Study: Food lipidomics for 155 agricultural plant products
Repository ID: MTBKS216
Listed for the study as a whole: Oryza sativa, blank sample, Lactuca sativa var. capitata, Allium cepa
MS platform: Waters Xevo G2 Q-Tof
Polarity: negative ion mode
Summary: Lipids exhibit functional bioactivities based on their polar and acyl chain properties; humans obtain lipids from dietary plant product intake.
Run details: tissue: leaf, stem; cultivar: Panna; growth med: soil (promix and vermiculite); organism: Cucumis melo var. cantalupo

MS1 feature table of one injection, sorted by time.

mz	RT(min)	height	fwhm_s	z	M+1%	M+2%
937.5288	8.54	4.8e2	6	-	-	-
146.9617	8.55	3.8e2	2	-	-	-
692.4368	8.55	3.6e2	7	-	-	-
778.4231	8.55	3.1e2	1	-	-	-
322.7185	8.55	3.0e2	4	-	-	-
938.5484	8.55	2.7e2	2	-	-	-
221.8406	8.55	2.6e2	4	-	-	-
300.2043	8.56	4.9e2	1	-	-	-
697.4797	8.56	3.5e2	2	-	-	-
696.4805	8.56	2.8e2	2	-	-	-
107.0256	8.57	2.1e2	7	-	-	-
180.8602	8.57	2.0e2	3	-	-	-
136.0529	8.57	2.0e2	7	-	-	-
137.0362	8.58	2.3e2	2	-	-	-
734.4433	8.58	2.0e2	2	-	-	-
694.4494	8.58	3.4e2	2	-	-	-
320.7220	8.58	2.3e2	1	-	-	-
693.4559	8.59	4.9e2	1	-	-	-
324.7151	8.59	2.7e2	2	-	-	-
101.9320	8.59	2.2e2	2	-	-	-
255.8260	8.59	2.0e2	4	-	-	-
187.9426	8.59	4.1e2	3	-	-	-
123.0565	8.60	3.1e2	8	-	-	-
693.4452	8.61	6.9e2	2	-	-	-
159.9751	8.61	4.2e2	3	-	-	-
672.4647	8.61	3.1e2	6	-	-	-
142.8812	8.61	1.9e2	3	-	-	-
695.4628	8.62	6.4e2	2	-	-	-
121.0395	8.62	2.1e2	2	-	-	-
670.4495	8.63	7.5e2	3	-	-	-
257.8230	8.63	2.6e2	2	-	-	-
123.0227	8.63	2.3e2	2	-	-	-
734.4597	8.63	3.5e2	2	-	-	-
692.4422	8.63	3.2e2	3	-	-	-
299.2004	8.64	4.9e2	5	-	-	-
146.9682	8.64	4.0e2	4	-	-	-
672.4792	8.64	3.1e2	2	-	-	-
191.8526	8.64	3.0e2	2	-	-	-
121.0431	8.64	2.5e2	2	-	-	-
320.7101	8.65	2.6e2	1	-	-	-
136.0520	8.65	2.1e2	3	-	-	-
695.4629	8.66	4.8e2	2	-	-	-
754.4401	8.66	4.8e2	2	-	-	-
937.5451	8.66	4.3e2	2	-	-	-
199.8055	8.66	4.8e2	3	-	-	-
187.9421	8.66	3.2e2	2	-	-	-
134.0380	8.67	2.9e2	1	-	-	-
691.4402	8.67	5.5e2	6	-	-	-
756.4492	8.67	3.4e2	6	-	-	-
951.5072	8.69	3.0e2	3	-	-	-
106.0411	8.69	2.1e2	1	-	-	-
951.5206	8.69	4.3e2	2	-	-	-
937.5500	8.69	4.1e2	2	-	-	-
221.8413	8.69	3.4e2	2	-	-	-
199.8095	8.69	2.7e2	2	-	-	-
219.8438	8.70	3.0e2	3	-	-	-
101.9329	8.70	2.9e2	4	-	-	-
694.4442	8.70	2.7e2	3	-	-	-
142.8787	8.70	2.3e2	3	-	-	-
318.7231	8.70	2.0e2	7	-	-	-
430.6348	8.70	2.3e2	2	-	-	-
255.8215	8.71	2.2e2	2	-	-	-
257.8168	8.71	2.9e2	3	-	-	-
756.4613	8.71	2.9e2	2	-	-	-
243.8979	8.71	2.4e2	2	-	-	-
696.4654	8.72	3.5e2	2	-	-	-
952.5150	8.72	2.4e2	4	-	-	-
137.0115	8.73	2.2e2	2	-	-	-
938.5408	8.74	5.1e2	2	1	47	-
694.4567	8.74	5.3e2	2	-	-	-
756.4434	8.74	3.3e2	3	-	-	-
136.0546	8.74	2.1e2	2	-	-	-
195.8121	8.75	6.3e2	10	-	-	-
697.4907	8.75	3.3e2	2	-	-	-
692.4417	8.75	2.3e2	4	-	-	-
732.4485	8.75	3.9e2	7	-	-	-
951.5177	8.75	2.9e2	2	-	-	-
161.8874	8.75	2.4e2	2	-	-	-
299.2027	8.75	6.6e2	6	-	-	-
146.9658	8.76	5.9e2	2	-	-	-
937.5341	8.76	4.4e2	7	-	-	-
989.8596	8.76	2.7e2	1	-	-	-
101.9357	8.76	2.0e2	3	-	-	-
937.5215	8.77	4.7e2	2	-	-	-
159.9768	8.77	3.3e2	3	-	-	-
692.4538	8.77	3.5e2	2	-	-	-
951.5044	8.77	2.8e2	2	-	-	-
695.4667	8.78	5.6e2	7	-	-	-
756.4346	8.78	5.5e2	1	-	-	-
696.4905	8.78	4.0e2	2	-	-	-
255.8219	8.78	2.3e2	2	-	-	-
672.4728	8.78	5.2e2	2	-	-	-
136.0509	8.78	2.7e2	2	-	-	-
156.8943	8.79	2.7e2	1	-	-	-
322.7138	8.79	2.0e2	3	-	-	-
320.7180	8.80	3.1e2	5	-	-	-
106.0432	8.80	3.9e2	2	-	-	-
672.4665	8.80	3.6e2	2	-	-	-
951.5206	8.80	3.4e2	2	-	-	-
221.8438	8.80	2.8e2	2	-	-	-
952.5359	8.80	2.4e2	2	-	-	-
485.2905	8.80	2.2e2	2	-	-	-
705.4328	8.80	2.9e2	1	-	-	-
142.8834	8.80	2.8e2	4	-	-	-
219.8451	8.81	4.3e2	5	-	-	-
692.4418	8.81	3.8e2	4	-	-	-
127.0512	8.81	3.1e2	2	-	-	-
756.4169	8.81	2.0e2	2	-	-	-
732.4463	8.81	4.4e2	5	-	-	-
754.4298	8.82	3.6e2	4	-	-	-
197.8100	8.82	6.6e2	2	-	-	-
694.4352	8.82	3.6e2	2	-	-	-
159.9749	8.82	2.6e2	3	-	-	-
952.5200	8.83	2.1e2	3	-	-	-
162.8429	8.83	2.1e2	5	-	-	-
946.7736	8.83	6.8e2	1	-	-	-
148.0501	8.83	3.6e2	2	-	-	-
139.0090	8.83	2.7e2	1	-	-	-
101.9344	8.84	1.9e2	2	-	-	-
691.4358	8.84	6.6e2	10	-	-	-
756.4454	8.85	2.4e2	3	-	-	-
939.5293	8.85	3.5e2	2	-	-	-
697.4924	8.85	3.5e2	3	-	-	-
257.8235	8.85	2.1e2	2	-	-	-
672.4658	8.86	4.6e2	3	-	-	-
695.4758	8.86	3.9e2	4	-	-	-
136.0549	8.86	3.1e2	2	-	-	-
197.8091	8.87	6.3e2	6	-	-	-
199.8066	8.87	3.8e2	7	-	-	-
320.7248	8.87	2.8e2	2	-	-	-
221.8455	8.87	2.5e2	2	-	-	-
299.2052	8.87	5.1e2	3	-	-	-
107.0266	8.87	2.4e2	3	-	-	-
946.7834	8.88	5.3e2	3	-	-	-
121.0448	8.88	2.3e2	2	-	-	-
195.8139	8.88	6.0e2	2	-	-	-
142.8856	8.88	3.3e2	2	-	-	-
322.7142	8.88	3.1e2	4	-	-	-
101.9364	8.88	2.7e2	1	-	-	-
134.0346	8.88	2.6e2	2	-	-	-
938.5434	8.89	6.7e2	2	-	-	-
255.8238	8.89	2.2e2	2	-	-	-
755.4403	8.89	2.6e2	2	-	-	-
182.8382	8.89	2.0e2	1	-	-	-
123.0554	8.90	3.7e2	4	-	-	-
139.0512	8.90	1.9e2	3	-	-	-
142.8813	8.90	3.0e2	6	-	-	-
124.0548	8.90	2.6e2	4	-	-	-
299.2011	8.90	6.5e2	9	-	-	-
757.4605	8.90	2.4e2	2	-	-	-
756.4414	8.91	6.0e2	2	-	-	-
106.0402	8.91	2.4e2	4	-	-	-
318.7197	8.91	2.0e2	2	-	-	-
733.4506	8.91	2.9e2	2	-	-	-
322.7197	8.92	3.0e2	3	-	-	-
159.9772	8.92	2.6e2	2	-	-	-
696.4705	8.92	2.0e2	2	-	-	-
142.8852	8.93	3.3e2	2	-	-	-
432.6328	8.93	2.3e2	1	-	-	-
136.0504	8.93	2.1e2	1	-	-	-
952.5119	8.93	2.1e2	3	-	-	-
951.5273	8.93	2.8e2	2	-	-	-
696.4573	8.93	2.4e2	1	-	-	-
670.4554	8.94	6.9e2	4	-	-	-
121.0393	8.95	2.3e2	2	-	-	-
324.7139	8.95	2.2e2	1	-	-	-
694.4555	8.96	5.4e2	4	-	-	-
673.4861	8.96	2.7e2	3	-	-	-
101.9328	8.96	2.3e2	2	-	-	-
696.4806	8.96	2.9e2	2	-	-	-
320.7223	8.96	4.8e2	2	-	-	-
938.5364	8.96	3.5e2	11	-	-	-
344.1860	8.96	3.4e2	2	-	-	-
219.8483	8.96	3.1e2	2	-	-	-
322.7187	8.96	2.9e2	2	-	-	-
130.0414	8.97	2.6e2	3	-	-	-
320.7153	8.97	4.4e2	4	-	-	-
120.0592	8.98	2.5e2	3	-	-	-
159.9741	8.98	2.1e2	4	-	-	-
319.2265	9.00	3.3e2	2	-	-	-
671.4622	9.00	7.4e2	2	-	-	-
754.4106	9.01	3.7e2	2	-	-	-
119.9480	9.01	2.6e2	2	-	-	-
255.8237	9.02	4.7e2	1	-	-	-
694.4517	9.02	3.6e2	1	-	-	-
199.8081	9.02	3.0e2	3	-	-	-
124.0521	9.03	1.9e2	2	-	-	-
219.8473	9.03	3.2e2	5	-	-	-
696.4515	9.04	3.6e2	2	-	-	-
106.0414	9.04	2.5e2	2	-	-	-
692.4360	9.04	2.9e2	2	-	-	-
693.4430	9.05	5.2e2	2	-	-	-
670.4616	9.05	4.8e2	2	-	-	-
695.4547	9.05	4.0e2	3	-	-	-
115.9202	9.05	2.9e2	2	-	-	-
142.8806	9.06	4.6e2	2	-	-	-
146.9618	9.06	3.5e2	2	-	-	-
159.9796	9.06	2.1e2	3	-	-	-
146.8779	9.08	2.5e2	2	-	-	-
125.0383	9.08	2.4e2	2	-	-	-
164.8391	9.08	1.9e2	2	-	-	-
144.8820	9.08	3.8e2	2	-	-	-
732.4411	9.09	4.0e2	2	-	-	-
694.4487	9.09	3.2e2	4	-	-	-
106.0421	9.09	2.4e2	1	-	-	-
670.4521	9.09	5.7e2	2	-	-	-
697.4887	9.09	2.5e2	2	-	-	-
300.2040	9.09	2.2e2	2	-	-	-
142.8836	9.10	2.6e2	5	-	-	-
195.8110	9.11	4.8e2	4	-	-	-
144.8810	9.11	4.4e2	6	-	-	-
697.4750	9.11	2.5e2	4	-	-	-
195.8082	9.12	5.7e2	2	-	-	-
938.5217	9.12	4.7e2	2	-	-	-
159.9734	9.12	3.8e2	2	-	-	-
146.9661	9.12	5.2e2	2	-	-	-
243.8984	9.12	3.0e2	3	-	-	-
320.7204	9.12	2.9e2	3	-	-	-
756.4430	9.12	2.2e2	2	-	-	-
245.9511	9.13	2.1e2	3	-	-	-
142.8854	9.13	5.0e2	3	-	-	-
692.4371	9.13	3.2e2	3	-	-	-
137.0350	9.13	2.6e2	2	-	-	-
319.2249	9.13	2.1e2	2	-	-	-
734.4586	9.13	2.0e2	2	-	-	-
299.2011	9.13	7.0e2	3	-	-	-
754.4277	9.13	5.0e2	1	-	-	-
123.0522	9.13	2.2e2	1	-	-	-
101.9371	9.13	2.2e2	4	-	-	-
756.4505	9.14	2.6e2	4	-	-	-
937.5342	9.14	2.2e2	1	-	-	-
160.8927	9.15	1.9e2	2	-	-	-
101.9332	9.15	2.7e2	6	-	-	-
150.0680	9.15	2.2e2	2	-	-	-
257.8215	9.16	5.4e2	2	-	-	-
255.8185	9.16	3.4e2	1	-	-	-
938.5330	9.16	3.3e2	2	-	-	-
691.4366	9.17	6.5e2	9	-	-	-
695.4639	9.17	6.0e2	6	-	-	-
219.8478	9.17	3.3e2	3	-	-	-
159.9783	9.17	2.0e2	5	-	-	-
243.9040	9.17	2.3e2	3	-	-	-
261.8918	9.17	2.3e2	2	-	-	-
142.8818	9.18	2.8e2	7	-	-	-
255.8229	9.18	2.7e2	2	-	-	-
299.2057	9.19	4.3e2	3	-	-	-
672.4671	9.19	3.7e2	3	-	-	-
322.7183	9.20	3.6e2	2	-	-	-
754.4384	9.20	3.3e2	4	-	-	-
320.7190	9.20	2.6e2	3	-	-	-
123.0523	9.20	2.2e2	2	-	-	-
219.8450	9.21	4.0e2	2	-	-	-
182.8414	9.22	2.5e2	2	-	-	-
754.4261	9.22	2.4e2	4	-	-	-
485.2784	9.22	2.4e2	2	-	-	-
694.4440	9.22	5.0e2	2	-	-	-
221.8466	9.22	2.3e2	4	-	-	-
322.7133	9.23	3.8e2	3	-	-	-
106.0400	9.23	3.4e2	3	-	-	-
670.4578	9.23	6.4e2	3	-	-	-
243.8975	9.23	4.1e2	2	-	-	-
124.0493	9.23	3.0e2	1	-	-	-
146.9664	9.24	4.6e2	2	-	-	-
182.8347	9.24	2.5e2	2	-	-	-
148.0514	9.24	2.8e2	6	-	-	-
322.7175	9.25	4.9e2	2	-	-	-
219.8469	9.25	3.7e2	3	-	-	-
734.4581	9.25	2.2e2	3	-	-	-
691.4420	9.25	5.9e2	2	-	-	-
732.4480	9.26	3.9e2	2	-	-	-
320.7145	9.26	3.4e2	3	-	-	-
127.0511	9.26	3.6e2	2	-	-	-
139.0052	9.26	2.9e2	1	-	-	-
123.0570	9.26	2.9e2	5	-	-	-
257.8198	9.26	2.7e2	2	-	-	-
976.8211	9.27	3.2e2	4	-	-	-
299.2008	9.28	5.4e2	4	-	-	-
692.4405	9.28	2.9e2	3	-	-	-
939.5362	9.28	2.5e2	2	-	-	-
672.4756	9.28	2.0e2	1	-	-	-
221.8414	9.29	3.2e2	4	-	-	-
204.9370	9.30	2.1e2	3	-	-	-
137.0081	9.30	2.1e2	1	-	-	-
146.9591	9.30	4.6e2	2	-	-	-
257.8189	9.31	2.3e2	1	-	-	-
300.2078	9.31	2.4e2	2	-	-	-
951.5221	9.32	3.2e2	5	-	-	-
144.8844	9.32	2.9e2	1	-	-	-
239.1317	9.32	2.2e2	2	-	-	-
116.9287	9.33	2.1e2	3	-	-	-
692.4469	9.34	4.0e2	2	-	-	-
124.0510	9.34	3.4e2	2	-	-	-
938.5382	9.34	5.6e2	5	-	-	-
672.4737	9.34	5.3e2	2	1	39	-
219.8452	9.34	4.8e2	5	-	-	-
695.4725	9.35	6.6e2	5	-	-	-
257.8190	9.35	4.2e2	1	-	-	-
324.7148	9.36	3.4e2	1	-	-	-
802.5600	9.36	3.2e2	3	-	-	-
819.5322	9.36	2.8e2	3	-	-	-
694.4551	9.36	4.8e2	5	-	-	-
952.5155	9.36	2.6e2	7	-	-	-
124.0568	9.37	3.3e2	1	-	-	-
672.4665	9.37	4.5e2	3	1	55	-
697.4711	9.37	4.0e2	4	-	-	-
696.4610	9.37	3.1e2	4	-	-	-
756.4476	9.37	2.3e2	4	-	-	-
142.8808	9.37	5.3e2	2	-	-	-
243.9006	9.37	2.5e2	2	-	-	-
257.8237	9.38	2.3e2	1	-	-	-
732.4428	9.38	2.2e2	3	-	-	-
221.8426	9.38	6.3e2	2	-	-	-
692.4331	9.38	6.2e2	2	-	-	-
754.4353	9.38	3.5e2	3	-	-	-
299.2017	9.40	7.1e2	5	-	-	-
939.5208	9.40	2.6e2	3	-	-	-
694.4471	9.40	5.7e2	1	-	-	-
819.5283	9.40	2.7e2	1	-	-	-
136.0519	9.40	2.9e2	4	-	-	-
195.8114	9.41	6.0e2	4	-	-	-
139.0101	9.41	2.9e2	1	-	-	-
201.9582	9.41	1.9e2	4	-	-	-
697.4848	9.41	4.2e2	2	-	-	-
199.8049	9.42	3.5e2	3	-	-	-
692.4352	9.42	2.5e2	2	-	-	-
694.4529	9.42	3.7e2	4	-	-	-
756.4543	9.43	3.2e2	3	-	-	-
106.0410	9.43	2.9e2	2	-	-	-
144.8813	9.43	4.1e2	7	-	-	-
697.4773	9.43	3.3e2	2	-	-	-
187.9473	9.43	2.7e2	2	-	-	-
951.5095	9.43	5.7e2	3	-	-	-
754.4307	9.43	3.2e2	7	-	-	-
320.7222	9.43	2.8e2	2	-	-	-
243.9512	9.43	2.3e2	3	-	-	-
144.8857	9.43	2.2e2	3	-	-	-
134.0358	9.44	2.4e2	2	-	-	-
937.5346	9.44	6.8e2	8	-	-	-
697.4891	9.45	2.6e2	3	-	-	-
939.5373	9.46	4.4e2	3	-	-	-
257.8193	9.46	2.0e2	2	-	-	-
954.5193	9.46	1.9e2	1	-	-	-
219.8473	9.47	3.8e2	6	-	-	-
146.9677	9.47	3.1e2	5	-	-	-
699.4908	9.47	2.1e2	2	-	-	-
938.5226	9.48	5.7e2	2	-	-	-
324.7145	9.48	3.8e2	2	-	-	-
142.8842	9.48	2.4e2	1	-	-	-
144.8785	9.48	5.2e2	2	-	-	-
695.4704	9.49	4.9e2	7	-	-	-
322.7218	9.49	4.3e2	2	-	-	-
101.9347	9.49	2.7e2	3	-	-	-
124.0511	9.50	2.6e2	4	-	-	-
195.8124	9.50	5.8e2	2	-	-	-
142.8815	9.51	3.1e2	2	-	-	-
219.8494	9.51	2.4e2	3	-	-	-
144.8830	9.52	3.9e2	6	-	-	-
199.8088	9.53	2.9e2	3	-	-	-
146.9670	9.53	5.6e2	4	-	-	-
695.4620	9.53	4.4e2	2	-	-	-
322.7141	9.54	3.6e2	4	-	-	-
697.4780	9.54	2.2e2	3	-	-	-
135.0569	9.54	2.0e2	2	-	-	-
671.4741	9.54	6.3e2	2	-	-	-
231.9324	9.54	1.9e2	3	-	-	-
952.5122	9.55	2.1e2	2	-	-	-
142.8840	9.55	2.2e2	2	-	-	-
938.5402	9.55	6.5e2	5	-	-	-
754.4292	9.55	2.8e2	3	-	-	-
187.9434	9.55	2.7e2	2	-	-	-
160.8982	9.55	2.3e2	2	-	-	-
324.7137	9.55	2.2e2	4	-	-	-
219.8469	9.56	4.2e2	2	-	-	-
953.5161	9.56	3.1e2	2	-	-	-
694.4557	9.56	2.9e2	3	-	-	-
195.8140	9.56	6.5e2	3	-	-	-
299.2000	9.56	6.0e2	3	-	-	-
142.8798	9.56	3.4e2	2	-	-	-
139.0085	9.56	2.5e2	2	-	-	-
136.0498	9.56	2.2e2	2	-	-	-
672.4771	9.57	3.9e2	5	-	-	-
134.0381	9.57	2.0e2	3	-	-	-
195.8091	9.58	4.6e2	2	-	-	-
180.8602	9.58	2.4e2	3	-	-	-
939.5334	9.58	6.0e2	7	-	-	-
101.9346	9.58	3.5e2	3	-	-	-
221.8450	9.58	2.4e2	2	-	-	-
755.4338	9.59	2.9e2	2	-	-	-
137.0081	9.59	2.3e2	2	-	-	-
952.5250	9.59	4.7e2	2	-	-	-
694.4516	9.60	4.6e2	1	-	-	-
159.9771	9.60	3.9e2	3	-	-	-
697.4744	9.60	2.6e2	4	-	-	-
969.5023	9.60	2.1e2	2	-	-	-
953.5109	9.61	3.9e2	2	-	-	-
954.5442	9.61	2.9e2	2	-	-	-
257.8156	9.61	2.4e2	1	-	-	-
952.5349	9.62	4.0e2	1	-	-	-
322.7158	9.62	2.9e2	3	-	-	-
955.5298	9.62	2.8e2	2	-	-	-
